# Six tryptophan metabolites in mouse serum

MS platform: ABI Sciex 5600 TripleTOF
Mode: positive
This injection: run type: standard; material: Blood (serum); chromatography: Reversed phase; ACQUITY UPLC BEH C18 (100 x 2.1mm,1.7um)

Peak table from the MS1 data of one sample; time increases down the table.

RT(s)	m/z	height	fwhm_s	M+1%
765	415.2116	4.4e3	7	-
770	241.1410	3.5e3	10	-
772	398.7618	4.4e3	83	-
775	350.2544	3.7e3	10	-
775	848.5383	2.9e3	59	45
775	781.0559	2.3e3	17	-
775	774.5688	1.6e3	19	-
777	865.5283	1.7e3	31	-
779	792.5495	1.8e3	24	-
779	542.3212	1.6e3	52	-
782	500.2760	1.7e3	19	-
784	415.2115	6.4e4	10	-
784	437.1934	4.8e4	10	26
784	460.2689	1.4e4	12	-
784	568.3385	4.1e3	43	-
784	417.2172	3.0e3	19	-
784	838.5133	1.5e3	50	-
786	526.2924	1.4e4	33	29
786	520.3396	1.2e4	24	29
786	390.7735	2.5e3	64	-
786	880.4734	1.7e3	36	-
786	778.0466	1.5e3	52	-
789	195.1007	3.2e3	12	-
789	355.0710	2.9e3	7	-
789	795.6020	2.0e3	14	-
789	548.2749	1.8e3	29	-
789	774.5836	1.8e3	19	-
791	852.5507	1.7e3	17	-
794	780.5509	5.9e4	78	50
794	544.3393	4.3e3	24	37
794	762.5817	3.1e3	57	-
794	793.5646	2.7e3	36	-
794	860.4890	2.2e3	24	-
794	408.2502	2.2e3	62	73
794	862.5107	1.9e3	21	47
794	846.5399	1.8e3	19	-
796	478.2932	2.3e3	26	49
796	798.5301	2.2e3	55	69
796	828.5469	1.8e3	24	63
796	787.5282	1.8e3	31	49
796	813.5455	1.8e3	40	-
796	826.5892	1.8e3	17	-
796	339.1634	1.6e3	36	-
798	502.2927	5.6e3	43	33
798	546.3522	2.0e3	57	-
798	880.4820	1.6e3	24	-
798	797.5354	1.4e3	48	-
801	756.1597	3.3e3	38	-
801	399.2637	3.0e3	81	-
801	799.5363	2.9e3	10	-
801	775.5679	2.6e3	29	-
801	798.5875	2.6e3	19	-
801	777.5550	2.4e3	21	-
801	391.2778	2.2e3	107	-
801	806.0578	2.0e3	29	-
801	765.5239	2.0e3	48	68
801	752.5534	1.6e3	21	-
803	337.1674	2.9e3	69	-
803	781.0564	2.1e3	36	-
803	849.5513	1.9e3	31	-
803	795.5697	1.8e3	36	-
803	569.3425	1.8e3	12	-
803	770.0592	1.6e3	48	-
806	636.3877	2.9e3	14	-
806	793.0552	2.1e3	14	-
808	496.3392	5.7e3	48	42
808	821.5930	2.8e3	19	-
808	757.1609	2.0e3	31	-
808	874.5695	1.8e3	29	-
810	759.5721	4.4e5	55	-
810	522.3546	4.6e3	43	37
810	799.5579	3.2e3	10	-
810	371.3583	3.0e3	154	-
810	820.6186	2.8e3	19	-
810	407.7483	2.7e3	78	-
810	580.3612	2.4e3	14	-
810	794.0579	1.9e3	52	-
810	796.6085	1.4e3	14	-
813	780.0946	2.5e3	40	-
813	862.4919	1.8e3	38	-
813	813.5374	1.7e3	17	-
813	800.0305	1.6e3	48	-
813	421.7516	1.4e3	24	-
815	758.5689	4.7e5	67	-
815	761.5779	1.1e4	67	-
815	794.5999	7.2e3	38	-
815	746.5691	6.0e3	116	-
815	795.5850	4.7e3	17	-
815	764.5226	4.4e3	50	-
815	524.3703	3.0e3	90	-
815	802.5967	2.2e3	26	-
815	962.5527	1.9e3	10	-
815	774.5915	1.8e3	7	-
815	845.5216	1.8e3	10	-
815	361.1673	1.8e3	112	-
815	799.5967	1.7e3	69	-
815	874.5421	1.7e3	26	-
815	776.5773	1.5e3	24	-
815	748.5777	1.5e3	50	49
815	798.5651	1.4e3	26	-
